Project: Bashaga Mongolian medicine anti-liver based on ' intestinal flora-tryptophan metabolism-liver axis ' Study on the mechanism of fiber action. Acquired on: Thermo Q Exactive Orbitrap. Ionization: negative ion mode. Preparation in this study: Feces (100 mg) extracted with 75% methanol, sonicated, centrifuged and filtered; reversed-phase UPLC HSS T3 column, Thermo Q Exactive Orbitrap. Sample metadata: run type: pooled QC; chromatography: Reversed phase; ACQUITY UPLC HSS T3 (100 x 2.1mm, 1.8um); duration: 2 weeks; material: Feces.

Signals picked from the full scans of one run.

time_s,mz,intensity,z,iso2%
674,350.928,1.4e5,-,-
674,216.944,1.4e5,-,-
674,356.047,1.3e5,-,-
674,145.926,1.2e5,-,-
674,177.908,1.2e5,-,-
674,316.948,1.2e5,-,-
674,130.928,1.1e5,-,-
674,115.953,1.1e5,-,-
674,285.967,1.0e5,-,-
674,353.954,1.0e5,-,-
674,621.472,1.0e5,-,-
674,100.925,3.0e4,-,-
674,115.933,2.7e4,-,-
674,418.916,2.6e4,-,-
676,525.325,1.4e5,-,-
676,197.807,1.3e5,-,-
676,499.310,1.3e5,-,-
676,204.924,7.4e4,-,-
676,698.909,3.2e4,-,-
676,266.985,2.9e4,-,-
678,199.850,1.6e5,-,-
678,374.879,1.4e5,-,-
678,513.042,1.3e5,-,-
678,237.817,1.1e5,-,-
678,155.865,1.0e5,-,-
678,195.810,9.9e4,-,-
678,128.011,2.6e4,-,-
680,397.332,5.4e5,-,-
680,482.348,4.7e5,-,-
680,216.880,3.3e5,-,-
680,134.888,1.9e5,-,-
680,521.257,1.6e5,-,-
680,457.328,1.4e5,-,-
682,575.463,2.3e5,1,-
682,654.457,9.6e4,-,-
682,169.833,8.6e4,-,-
682,121.943,7.8e4,-,-
682,558.474,7.4e4,-,-
682,270.778,6.8e4,-,-
682,158.938,2.8e4,-,-
684,129.975,5.3e5,-,-
684,165.018,5.0e5,-,-
684,309.174,3.9e5,-,-
684,138.889,3.2e5,-,-
684,785.336,3.0e5,-,-
684,194.905,1.5e5,-,-
684,115.953,1.2e5,-,-
684,509.294,1.0e5,-,-
684,495.279,9.2e4,-,-
684,329.028,8.4e4,-,-
684,280.975,3.1e4,-,-
687,141.923,4.3e5,-,-
687,325.184,3.2e5,1,-
687,423.348,2.7e5,-,-
687,549.086,1.9e5,1,-
687,178.843,1.6e5,-,-
687,523.273,1.5e5,-,-
687,182.918,1.4e5,-,-
687,121.028,1.4e5,-,-
687,481.099,1.2e5,-,-
687,367.918,1.2e5,-,-
687,350.928,1.1e5,-,-
687,180.841,1.0e5,-,-
687,128.927,9.6e4,-,-
687,136.025,7.4e4,-,-
687,144.916,6.4e4,-,-
687,119.024,3.7e4,-,-
689,115.923,3.1e5,-,-
689,102.931,2.9e5,-,-
689,146.921,2.8e5,-,-
689,218.824,2.4e5,-,-
689,479.284,2.2e5,-,-
689,573.452,2.1e5,-,-
689,497.294,1.8e5,-,-
689,115.886,1.5e5,-,-
689,400.147,1.2e5,-,-
689,120.895,1.0e5,-,-
689,442.090,8.4e4,-,-
689,268.779,8.0e4,-,-
689,134.920,7.3e4,-,-
689,289.902,7.1e4,-,-
689,115.926,6.8e4,-,-
689,204.931,6.5e4,-,-
689,199.804,6.2e4,-,-
689,603.463,5.8e4,-,-
689,203.904,2.6e4,-,-
691,218.876,2.0e5,-,-
691,248.921,1.3e5,-,-
691,264.944,1.0e5,-,-
691,452.896,7.5e4,-,-
691,202.928,6.4e4,-,-
691,149.009,2.6e4,-,-
691,115.933,2.4e4,-,-
691,129.935,2.3e4,-,-
693,226.830,3.9e5,-,-
693,396.146,1.7e5,-,-
693,541.816,1.2e5,-,-
693,177.908,1.1e5,-,-
693,481.123,8.8e4,-,-
693,220.822,7.7e4,-,-
